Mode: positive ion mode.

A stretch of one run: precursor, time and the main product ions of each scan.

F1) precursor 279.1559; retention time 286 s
107.085 14
116.983 9
121.102 18
125.061 10
133.104 12
156.059 9
161.131 10
179.082 10
277.187 18
279.157 100

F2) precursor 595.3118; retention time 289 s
89.056 5
209.083 8
245.067 5
407.201 9
435.205 6
541.356 5
592.342 9
593.330 22
593.364 16
595.309 100

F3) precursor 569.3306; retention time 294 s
97.104 6
211.094 5
227.128 9
245.138 5
409.224 8
410.225 5
553.304 5
567.289 9
567.345 13
569.329 100

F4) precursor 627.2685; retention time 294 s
227.128 35
245.070 46
263.078 40
439.156 23
453.177 25
457.176 23
624.037 41
624.308 99
625.320 70
627.263 100

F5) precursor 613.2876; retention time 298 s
87.044 13
97.064 14
133.092 11
189.114 13
227.133 11
263.085 15
425.186 37
611.314 60
611.373 19
613.293 100

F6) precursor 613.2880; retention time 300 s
125.096 16
133.085 20
171.101 13
227.127 42
245.067 17
425.183 22
593.369 13
610.330 17
611.312 46
613.286 100

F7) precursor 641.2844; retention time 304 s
133.084 8
227.058 10
227.128 39
228.130 7
245.071 15
263.081 21
453.184 29
454.178 9
639.331 25
641.284 100

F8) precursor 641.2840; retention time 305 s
227.056 20
227.129 20
245.070 24
263.079 30
453.180 33
454.177 16
471.189 19
638.382 12
639.334 18
641.285 100

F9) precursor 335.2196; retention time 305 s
121.100 3
183.118 2
233.072 3
263.083 2
277.142 2
283.694 3
291.123 2
326.135 2
333.200 5
335.222 100

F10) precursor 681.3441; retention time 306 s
133.084 8
173.116 7
177.112 5
295.149 5
437.217 6
493.239 6
679.340 17
679.372 19
679.450 41
681.347 100

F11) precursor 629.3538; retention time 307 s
227.128 31
299.150 24
335.221 26
387.233 25
469.244 34
611.347 47
626.324 100
627.332 58
627.397 39
629.355 32

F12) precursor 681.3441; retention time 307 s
124.083 10
133.083 10
184.072 28
227.127 16
678.337 14
678.445 13
679.362 29
679.409 14
679.459 52
681.343 100

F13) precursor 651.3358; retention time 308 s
133.083 24
143.070 11
165.097 10
217.159 10
523.321 11
635.395 9
648.294 15
648.380 22
649.345 42
651.335 100

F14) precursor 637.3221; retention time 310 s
89.062 15
102.069 12
133.085 19
331.197 14
619.383 12
634.374 14
635.306 28
635.372 49
635.431 26
637.318 100

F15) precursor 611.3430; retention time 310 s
89.061 9
97.102 11
213.115 8
423.243 8
441.242 7
595.310 10
597.330 11
608.339 8
609.322 37
611.341 100

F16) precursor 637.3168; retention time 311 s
133.085 26
168.108 19
367.145 19
409.217 22
449.209 32
634.398 24
635.294 34
635.376 73
635.436 38
637.312 100

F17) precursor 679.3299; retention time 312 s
151.085 11
177.111 10
184.078 15
337.231 11
675.370 9
676.746 11
677.064 13
677.312 10
677.395 25
679.326 100

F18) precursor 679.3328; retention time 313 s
184.074 15
227.129 12
283.165 10
383.200 11
676.404 14
676.433 10
676.737 12
677.341 12
677.419 25
679.333 100

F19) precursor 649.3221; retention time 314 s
184.072 7
227.126 9
423.202 5
461.219 8
475.234 9
645.725 6
646.345 6
646.401 6
647.347 19
649.321 100

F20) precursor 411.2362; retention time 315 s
131.084 12
189.087 9
211.102 12
269.221 9
306.156 9
343.088 10
393.260 13
409.218 13
409.246 9
411.235 100

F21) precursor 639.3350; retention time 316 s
89.057 19
125.095 13
177.115 14
243.126 12
451.220 11
636.330 12
637.323 18
637.357 22
637.402 18
639.331 100

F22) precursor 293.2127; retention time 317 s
95.086 8
99.082 7
111.112 5
122.066 5
174.116 7
176.072 6
189.083 5
213.044 6
221.136 5
293.210 100

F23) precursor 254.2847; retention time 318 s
81.034 8
111.080 7
123.115 5
137.133 5
143.007 6
205.043 5
211.149 8
231.182 6
244.193 7
254.282 100

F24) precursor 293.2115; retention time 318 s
99.040 86
135.085 70
139.098 76
149.100 100
171.041 86
179.104 70
193.059 89
275.176 95
277.089 76
291.207 92

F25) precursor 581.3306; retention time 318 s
133.084 6
211.095 7
229.149 5
381.223 5
409.234 5
421.217 5
578.354 5
579.270 7
579.348 27
581.332 100

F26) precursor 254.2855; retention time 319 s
113.093 9
119.087 5
138.066 6
139.111 4
205.040 5
206.070 4
209.051 5
234.141 5
244.187 6
254.285 100

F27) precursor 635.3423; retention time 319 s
195.111 6
249.114 6
317.217 7
337.243 7
447.236 10
632.361 6
633.326 12
633.364 21
633.413 13
635.343 100

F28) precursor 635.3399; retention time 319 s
227.129 11
317.219 5
319.228 10
320.233 5
447.238 12
475.230 9
632.350 6
633.357 20
633.413 9
635.339 100

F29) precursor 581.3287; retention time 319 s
133.090 5
168.109 5
227.129 5
305.164 5
393.225 12
409.221 5
421.219 6
578.328 5
579.346 15
581.331 100

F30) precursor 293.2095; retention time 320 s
83.084 7
89.060 5
95.085 7
112.083 5
153.124 8
193.125 8
238.915 6
266.205 5
282.152 6
293.209 100

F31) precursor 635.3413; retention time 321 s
159.117 6
177.113 8
227.122 6
245.147 7
249.105 8
319.222 8
352.180 6
447.242 7
633.351 22
635.341 100

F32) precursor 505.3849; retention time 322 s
80.056 4
151.109 4
181.078 6
225.096 33
225.148 5
350.318 100
351.316 32
503.292 14
503.344 27
505.386 92

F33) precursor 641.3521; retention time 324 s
125.097 24
189.113 20
227.128 100
245.139 19
397.218 38
415.229 60
416.237 19
453.246 84
623.346 56
624.346 37

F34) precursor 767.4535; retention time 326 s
227.127 7
437.217 7
511.333 17
579.341 5
664.887 5
763.487 5
764.422 7
765.351 7
765.412 20
767.456 100

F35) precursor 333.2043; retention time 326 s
81.071 8
123.081 10
151.104 22
205.040 9
235.158 10
238.120 9
253.116 10
313.122 10
331.194 21
333.203 100

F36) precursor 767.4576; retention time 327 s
125.094 6
184.079 4
227.125 5
325.177 5
511.337 8
579.339 12
764.430 7
765.448 19
765.548 5
767.462 100

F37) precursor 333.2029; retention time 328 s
150.135 8
212.123 6
223.059 6
245.077 7
309.686 6
316.188 8
321.664 6
325.115 6
331.192 10
333.206 100

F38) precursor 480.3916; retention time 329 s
133.088 6
199.169 8
200.103 14
240.275 5
337.273 11
350.319 62
351.320 21
477.319 8
478.409 17
480.391 100

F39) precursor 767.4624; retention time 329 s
227.135 10
437.214 8
457.296 7
511.325 8
579.351 9
764.379 9
765.387 21
765.433 48
765.478 17
767.466 100

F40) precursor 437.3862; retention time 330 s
89.061 2
155.075 2
157.096 19
199.173 4
293.206 3
435.240 4
435.273 8
435.317 17
435.369 11
437.384 100

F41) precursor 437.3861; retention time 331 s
139.086 5
155.086 2
157.098 20
375.228 2
423.321 2
435.237 2
435.280 8
435.323 13
435.371 12
437.386 100

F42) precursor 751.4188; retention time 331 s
388.238 14
495.288 15
532.387 14
726.429 17
730.433 14
733.450 16
748.498 14
749.372 26
749.432 43
751.426 100

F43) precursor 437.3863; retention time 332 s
157.097 25
158.101 2
200.141 2
325.321 3
421.348 2
435.236 3
435.274 3
435.319 11
435.366 9
437.385 100

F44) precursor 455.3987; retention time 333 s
157.097 28
174.129 14
282.280 72
367.743 7
412.332 7
430.200 8
437.404 8
438.353 11
439.363 11
455.396 100

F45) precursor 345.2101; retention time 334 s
198.140 10
213.192 7
228.040 7
232.123 8
282.284 100
283.283 15
313.769 7
315.121 7
326.310 21
343.329 46

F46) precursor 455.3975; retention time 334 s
157.095 22
174.120 17
209.117 9
282.279 49
345.062 8
430.203 9
438.375 10
453.242 10
453.296 13
455.395 100

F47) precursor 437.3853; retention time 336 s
139.089 2
157.097 22
158.099 2
325.323 9
326.318 3
434.382 2
435.264 3
435.316 5
435.366 7
437.386 100

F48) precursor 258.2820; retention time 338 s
99.044 5
99.081 6
125.089 7
139.038 5
181.165 6
221.172 6
229.149 5
239.204 5
240.262 11
258.279 100

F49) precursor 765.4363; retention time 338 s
103.041 8
127.073 10
141.095 8
193.131 13
211.137 9
309.221 8
577.340 17
579.316 8
763.412 20
765.440 100

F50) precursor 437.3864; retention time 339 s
113.066 2
139.083 2
157.098 15
158.101 2
325.320 3
326.319 2
435.264 2
435.321 3
435.371 3
437.386 100

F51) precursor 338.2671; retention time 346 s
97.100 21
130.101 21
157.095 18
158.098 18
163.143 16
203.083 19
283.156 19
319.221 16
322.278 16
338.265 100

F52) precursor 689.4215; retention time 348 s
325.319 33
465.302 33
483.315 29
484.320 31
501.319 35
653.416 38
671.414 38
673.427 30
687.424 100
689.428 79

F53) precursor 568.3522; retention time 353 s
89.060 15
133.081 11
175.100 12
210.120 13
307.259 21
308.267 11
565.340 30
566.293 20
566.353 12
568.348 100

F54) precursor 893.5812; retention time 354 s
307.269 1
325.322 6
779.479 2
780.484 1
889.525 1
889.613 3
890.647 1
891.490 1
891.601 2
893.581 100

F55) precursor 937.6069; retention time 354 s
307.273 2
308.264 2
325.321 4
595.282 1
755.472 1
823.513 2
933.663 3
935.513 2
935.581 2
937.606 100

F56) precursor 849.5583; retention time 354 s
167.105 1
184.074 2
325.320 8
407.213 1
666.433 1
735.452 3
751.507 1
845.593 1
847.454 2
849.553 100

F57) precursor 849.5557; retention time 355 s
95.086 1
307.265 2
325.322 6
326.324 2
736.453 2
845.615 3
846.599 2
847.455 1
847.521 2
849.555 100

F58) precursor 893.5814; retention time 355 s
307.260 1
325.322 2
595.329 2
686.413 1
779.470 1
780.475 1
889.645 3
890.483 1
890.612 1
893.579 100

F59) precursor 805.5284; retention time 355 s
325.324 6
433.191 3
434.201 2
622.399 2
691.415 5
755.397 2
803.418 2
803.462 2
803.502 2
805.528 100

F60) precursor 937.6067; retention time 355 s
308.268 2
325.320 6
755.435 2
824.506 2
839.559 2
933.666 3
934.503 2
935.489 2
935.549 3
937.607 100
